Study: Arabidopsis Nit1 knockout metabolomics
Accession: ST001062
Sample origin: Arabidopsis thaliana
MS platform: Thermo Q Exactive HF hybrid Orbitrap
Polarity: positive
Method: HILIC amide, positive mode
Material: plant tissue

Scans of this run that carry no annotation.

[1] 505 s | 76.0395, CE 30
BEGIN PEAKS
m/z=50.1551, ab=4
m/z=76.0394, ab=100
END PEAKS

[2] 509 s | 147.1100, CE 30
BEGIN PEAKS
m/z=84.0445, ab=100
m/z=101.0711, ab=8
m/z=130.0501, ab=77
END PEAKS

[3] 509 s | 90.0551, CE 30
BEGIN PEAKS
m/z=72.0810, ab=100
m/z=90.0551, ab=50
END PEAKS

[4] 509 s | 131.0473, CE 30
BEGIN PEAKS
m/z=84.0445, ab=28
m/z=85.0478, ab=100
m/z=86.0318, ab=6
m/z=103.0585, ab=3
END PEAKS

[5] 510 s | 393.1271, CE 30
BEGIN PEAKS
m/z=84.0445, ab=17
m/z=101.0709, ab=4
m/z=130.0500, ab=69
m/z=147.0766, ab=100
END PEAKS

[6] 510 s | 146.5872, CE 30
BEGIN PEAKS
m/z=84.0446, ab=100
m/z=101.0708, ab=7
m/z=102.0547, ab=4
m/z=130.0500, ab=95
END PEAKS

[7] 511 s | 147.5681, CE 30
BEGIN PEAKS
m/z=84.0445, ab=100
m/z=85.0477, ab=8
m/z=130.0501, ab=79
m/z=131.0531, ab=6
END PEAKS

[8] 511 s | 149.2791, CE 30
BEGIN PEAKS
m/z=84.0446, ab=66
m/z=85.0478, ab=7
m/z=86.0486, ab=30
m/z=101.0711, ab=5
m/z=132.0545, ab=100
m/z=140.8979, ab=4
END PEAKS

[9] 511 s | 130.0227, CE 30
BEGIN PEAKS
m/z=84.0445, ab=100
m/z=85.0286, ab=5
END PEAKS

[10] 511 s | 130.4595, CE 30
BEGIN PEAKS
m/z=84.0445, ab=100
m/z=85.0286, ab=5
m/z=85.0478, ab=4
m/z=102.0551, ab=4
END PEAKS

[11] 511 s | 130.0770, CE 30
BEGIN PEAKS
m/z=84.0445, ab=100
m/z=85.0285, ab=5
m/z=102.0553, ab=3
END PEAKS

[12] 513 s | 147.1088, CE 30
BEGIN PEAKS
m/z=84.0445, ab=100
m/z=101.0710, ab=3
m/z=130.0501, ab=92
END PEAKS

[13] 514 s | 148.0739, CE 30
BEGIN PEAKS
m/z=84.0447, ab=30
m/z=85.0478, ab=83
m/z=130.0501, ab=4
m/z=131.0537, ab=100
END PEAKS

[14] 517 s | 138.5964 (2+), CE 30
BEGIN PEAKS
m/z=55.0547, ab=26
m/z=60.0559, ab=14
m/z=61.0110, ab=30
m/z=72.0809, ab=38
m/z=84.0684, ab=100
m/z=85.0761, ab=16
m/z=87.0264, ab=43
m/z=92.5816, ab=37
m/z=98.0603, ab=20
m/z=105.5892, ab=17
m/z=106.0814, ab=84
m/z=106.5972, ab=97
m/z=113.1073, ab=15
m/z=114.1028, ab=68
m/z=130.0831, ab=15
m/z=131.1294, ab=20
m/z=153.1385, ab=18
m/z=157.1085, ab=35
END PEAKS

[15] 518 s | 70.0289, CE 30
BEGIN PEAKS
m/z=53.0026, ab=2
m/z=70.0289, ab=100
END PEAKS

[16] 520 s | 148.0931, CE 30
BEGIN PEAKS
m/z=84.0446, ab=100
m/z=102.0552, ab=38
m/z=130.0500, ab=33
END PEAKS

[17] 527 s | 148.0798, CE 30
BEGIN PEAKS
m/z=84.0445, ab=100
m/z=102.0551, ab=33
m/z=130.0501, ab=26
END PEAKS

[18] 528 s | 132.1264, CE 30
BEGIN PEAKS
m/z=60.0560, ab=46
m/z=61.0530, ab=10
m/z=61.0592, ab=13
m/z=72.0809, ab=56
m/z=73.0842, ab=100
m/z=98.0794, ab=6
m/z=115.1065, ab=36
END PEAKS

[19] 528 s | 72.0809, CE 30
BEGIN PEAKS
m/z=55.0546, ab=1
m/z=72.0809, ab=100
END PEAKS

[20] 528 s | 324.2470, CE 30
BEGIN PEAKS
m/z=60.0559, ab=7
m/z=72.0809, ab=10
m/z=114.1027, ab=7
m/z=131.1292, ab=100
END PEAKS

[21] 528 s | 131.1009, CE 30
BEGIN PEAKS
m/z=60.0560, ab=41
m/z=72.0809, ab=100
m/z=97.0761, ab=6
m/z=114.1027, ab=27
END PEAKS

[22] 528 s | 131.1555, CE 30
BEGIN PEAKS
m/z=60.0559, ab=40
m/z=72.0809, ab=100
m/z=97.0761, ab=4
m/z=114.1028, ab=28
END PEAKS

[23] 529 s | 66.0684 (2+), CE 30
BEGIN PEAKS
m/z=53.0389, ab=5
m/z=55.0295, ab=8
m/z=55.0546, ab=94
m/z=56.0498, ab=6
m/z=60.0559, ab=31
m/z=69.0449, ab=4
m/z=72.0558, ab=69
m/z=72.0809, ab=58
m/z=73.0635, ab=9
m/z=80.0494, ab=4
m/z=86.0714, ab=100
m/z=97.0762, ab=8
m/z=114.1027, ab=71
END PEAKS

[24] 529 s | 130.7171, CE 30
BEGIN PEAKS
m/z=60.0559, ab=40
m/z=72.0809, ab=100
m/z=97.0763, ab=6
m/z=114.1028, ab=30
END PEAKS

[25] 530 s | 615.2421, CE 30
BEGIN PEAKS
m/z=60.0559, ab=9
m/z=72.0809, ab=13
m/z=114.1027, ab=9
m/z=131.1292, ab=100
END PEAKS

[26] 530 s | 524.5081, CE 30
BEGIN PEAKS
m/z=58.8943, ab=10
m/z=131.1292, ab=100
m/z=229.8410, ab=12
m/z=395.0410, ab=11
m/z=397.6762, ab=11
m/z=513.5813, ab=11
END PEAKS

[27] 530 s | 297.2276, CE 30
BEGIN PEAKS
m/z=60.0559, ab=6
m/z=72.0809, ab=6
m/z=114.1028, ab=5
m/z=131.1293, ab=100
END PEAKS

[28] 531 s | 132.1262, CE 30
BEGIN PEAKS
m/z=60.0559, ab=44
m/z=61.0529, ab=9
m/z=61.0592, ab=8
m/z=72.0809, ab=52
m/z=73.0842, ab=100
m/z=98.0795, ab=7
m/z=115.0994, ab=5
m/z=115.1066, ab=32
END PEAKS

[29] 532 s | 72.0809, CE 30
BEGIN PEAKS
m/z=55.0546, ab=1
m/z=72.0809, ab=100
END PEAKS

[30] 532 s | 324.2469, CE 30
BEGIN PEAKS
m/z=60.0560, ab=7
m/z=72.0809, ab=10
m/z=114.1027, ab=7
m/z=131.1293, ab=100
END PEAKS

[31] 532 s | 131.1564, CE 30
BEGIN PEAKS
m/z=60.0559, ab=38
m/z=72.0809, ab=100
m/z=97.0762, ab=4
m/z=114.1027, ab=26
END PEAKS

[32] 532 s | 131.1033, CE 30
BEGIN PEAKS
m/z=60.0559, ab=39
m/z=72.0809, ab=100
m/z=97.0762, ab=5
m/z=114.1027, ab=30
END PEAKS

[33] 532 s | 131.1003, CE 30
BEGIN PEAKS
m/z=60.0559, ab=40
m/z=72.0809, ab=100
m/z=97.0761, ab=5
m/z=114.1027, ab=27
END PEAKS

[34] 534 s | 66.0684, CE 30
BEGIN PEAKS
m/z=53.0390, ab=5
m/z=55.0294, ab=4
m/z=55.0546, ab=100
m/z=56.0499, ab=4
m/z=60.0560, ab=39
END PEAKS

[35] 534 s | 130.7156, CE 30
BEGIN PEAKS
m/z=60.0560, ab=39
m/z=72.0810, ab=100
m/z=97.0764, ab=7
m/z=114.1028, ab=31
END PEAKS

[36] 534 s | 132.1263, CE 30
BEGIN PEAKS
m/z=60.0560, ab=48
m/z=61.0530, ab=9
m/z=61.0593, ab=10
m/z=72.0810, ab=49
m/z=73.0842, ab=100
m/z=98.0794, ab=4
m/z=115.1064, ab=40
END PEAKS

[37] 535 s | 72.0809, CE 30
BEGIN PEAKS
m/z=55.0546, ab=2
m/z=72.0809, ab=100
END PEAKS

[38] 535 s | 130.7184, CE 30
BEGIN PEAKS
m/z=60.0559, ab=43
m/z=72.0809, ab=100
m/z=97.0760, ab=5
m/z=114.1027, ab=32
END PEAKS

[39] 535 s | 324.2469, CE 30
BEGIN PEAKS
m/z=60.0559, ab=7
m/z=72.0809, ab=8
m/z=114.1027, ab=7
m/z=131.1292, ab=100
END PEAKS

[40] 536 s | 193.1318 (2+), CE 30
BEGIN PEAKS
m/z=58.0655, ab=5
m/z=59.0733, ab=5
m/z=60.0811, ab=5
m/z=70.0653, ab=17
m/z=71.0493, ab=2
m/z=112.0871, ab=7
m/z=112.5791, ab=3
m/z=124.0759, ab=5
m/z=135.5819, ab=2
m/z=149.5975, ab=16
m/z=171.1369, ab=2
m/z=172.1203, ab=1
m/z=175.1194, ab=4
m/z=193.1318, ab=100
m/z=228.1711, ab=3
m/z=229.1297, ab=2
m/z=229.1545, ab=15
m/z=270.1566, ab=3
END PEAKS

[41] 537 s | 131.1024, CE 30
BEGIN PEAKS
m/z=60.0559, ab=40
m/z=72.0809, ab=100
m/z=97.0761, ab=5
m/z=114.1027, ab=30
END PEAKS

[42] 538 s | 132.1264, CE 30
BEGIN PEAKS
m/z=60.0559, ab=48
m/z=61.0530, ab=10
m/z=61.0592, ab=10
m/z=72.0809, ab=55
m/z=73.0842, ab=100
m/z=98.0795, ab=7
m/z=114.1027, ab=4
m/z=115.1065, ab=39
END PEAKS

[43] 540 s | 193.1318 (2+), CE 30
BEGIN PEAKS
m/z=58.0655, ab=4
m/z=59.0732, ab=5
m/z=60.0811, ab=5
m/z=70.0653, ab=16
m/z=112.0870, ab=7
m/z=112.5791, ab=3
m/z=124.0759, ab=5
m/z=135.5819, ab=2
m/z=149.5975, ab=14
m/z=150.0986, ab=1
m/z=170.1288, ab=1
m/z=172.1206, ab=2
m/z=175.1193, ab=4
m/z=193.1317, ab=100
m/z=228.1711, ab=3
m/z=229.1296, ab=2
m/z=229.1544, ab=14
m/z=270.1569, ab=3
END PEAKS

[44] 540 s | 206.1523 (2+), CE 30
BEGIN PEAKS
m/z=51.5359, ab=1
m/z=51.5390, ab=1
m/z=58.0655, ab=2
m/z=60.0810, ab=1
m/z=84.0809, ab=5
m/z=128.1071, ab=1
m/z=130.0501, ab=2
m/z=131.0536, ab=5
m/z=143.1543, ab=1
m/z=146.9818, ab=2
m/z=183.1489, ab=1
m/z=184.1572, ab=4
m/z=188.0016, ab=2
m/z=206.1521, ab=100
m/z=241.1548, ab=5
END PEAKS

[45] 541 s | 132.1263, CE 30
BEGIN PEAKS
m/z=60.0560, ab=42
m/z=61.0111, ab=7
m/z=61.0531, ab=9
m/z=61.0593, ab=7
m/z=72.0809, ab=54
m/z=73.0843, ab=100
m/z=98.0795, ab=6
m/z=115.1066, ab=33
END PEAKS

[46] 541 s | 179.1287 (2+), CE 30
BEGIN PEAKS
m/z=60.0811, ab=7
m/z=67.0544, ab=14
m/z=70.0653, ab=9
m/z=84.0809, ab=100
m/z=85.0649, ab=21
m/z=92.0784, ab=14
m/z=115.0413, ab=7
m/z=124.0760, ab=5
m/z=142.0865, ab=7
m/z=147.6125, ab=46
m/z=152.0708, ab=23
m/z=169.0975, ab=8
m/z=170.1235, ab=6
m/z=179.1286, ab=64
m/z=183.1492, ab=7
m/z=228.1710, ab=60
m/z=229.1545, ab=46
m/z=340.2235, ab=23
END PEAKS

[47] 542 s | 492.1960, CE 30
BEGIN PEAKS
m/z=86.0966, ab=5
m/z=184.0736, ab=100
END PEAKS

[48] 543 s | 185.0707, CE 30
BEGIN PEAKS
m/z=60.0811, ab=11
m/z=61.0844, ab=14
m/z=84.0809, ab=3
m/z=86.0965, ab=4
m/z=87.0998, ab=100
m/z=125.0000, ab=39
m/z=126.0034, ab=26
END PEAKS

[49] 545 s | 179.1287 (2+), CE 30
BEGIN PEAKS
m/z=60.0811, ab=6
m/z=67.0544, ab=17
m/z=70.0652, ab=9
m/z=84.0809, ab=100
m/z=85.0649, ab=22
m/z=92.0783, ab=13
m/z=124.0759, ab=6
m/z=142.0866, ab=7
m/z=147.6125, ab=51
m/z=152.0708, ab=22
m/z=169.0973, ab=11
m/z=170.1232, ab=7
m/z=179.1287, ab=68
m/z=183.1493, ab=7
m/z=228.1711, ab=67
m/z=229.1545, ab=45
m/z=281.1497, ab=5
m/z=340.2234, ab=25
END PEAKS

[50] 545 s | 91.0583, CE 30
BEGIN PEAKS
m/z=73.0477, ab=5
m/z=85.0624, ab=1
m/z=91.0583, ab=100
END PEAKS

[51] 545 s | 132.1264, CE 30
BEGIN PEAKS
m/z=60.0560, ab=35
m/z=61.0109, ab=5
m/z=61.0531, ab=11
m/z=61.0592, ab=10
m/z=72.0810, ab=51
m/z=73.0842, ab=100
m/z=98.0799, ab=5
m/z=115.0996, ab=4
m/z=115.1067, ab=32
END PEAKS

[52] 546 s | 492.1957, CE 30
BEGIN PEAKS
m/z=86.0966, ab=5
m/z=184.0736, ab=100
END PEAKS

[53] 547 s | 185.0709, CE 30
BEGIN PEAKS
m/z=60.0811, ab=10
m/z=61.0844, ab=15
m/z=84.0810, ab=4
m/z=86.0965, ab=4
m/z=87.0998, ab=100
m/z=125.0000, ab=42
m/z=126.0033, ab=26
END PEAKS

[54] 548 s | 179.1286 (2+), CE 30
BEGIN PEAKS
m/z=60.0811, ab=6
m/z=67.0545, ab=14
m/z=70.0653, ab=9
m/z=84.0809, ab=100
m/z=85.0650, ab=21
m/z=85.0841, ab=4
m/z=92.0783, ab=9
m/z=134.0601, ab=4
m/z=142.0868, ab=6
m/z=147.6125, ab=44
m/z=152.0707, ab=19
m/z=169.0967, ab=6
m/z=170.1234, ab=4
m/z=179.1286, ab=59
m/z=183.1498, ab=8
m/z=228.1709, ab=56
m/z=229.1547, ab=44
m/z=340.2232, ab=22
END PEAKS

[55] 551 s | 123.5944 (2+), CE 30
BEGIN PEAKS
m/z=58.0654, ab=11
m/z=59.0733, ab=8
m/z=60.0811, ab=6
m/z=67.0544, ab=20
m/z=78.0627, ab=100
m/z=78.5644, ab=7
m/z=92.0784, ab=19
m/z=95.0491, ab=8
m/z=97.0523, ab=8
m/z=100.5917, ab=5
m/z=117.1024, ab=53
m/z=123.5943, ab=13
m/z=143.1179, ab=7
m/z=155.1180, ab=14
m/z=183.1495, ab=60
m/z=184.1530, ab=6
m/z=229.1550, ab=76
m/z=230.1579, ab=7
END PEAKS

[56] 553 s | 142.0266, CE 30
BEGIN PEAKS
m/z=70.0655, ab=62
m/z=96.0443, ab=87
m/z=96.0526, ab=100
m/z=109.8522, ab=57
END PEAKS

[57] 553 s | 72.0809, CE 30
BEGIN PEAKS
m/z=55.0546, ab=1
m/z=72.0809, ab=100
END PEAKS

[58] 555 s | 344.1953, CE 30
BEGIN PEAKS
m/z=86.0965, ab=4
m/z=184.0736, ab=100
END PEAKS

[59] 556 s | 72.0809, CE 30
BEGIN PEAKS
m/z=55.0546, ab=1
m/z=72.0809, ab=100
END PEAKS

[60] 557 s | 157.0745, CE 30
BEGIN PEAKS
m/z=96.0637, ab=6
m/z=110.0714, ab=23
m/z=111.0751, ab=100
END PEAKS
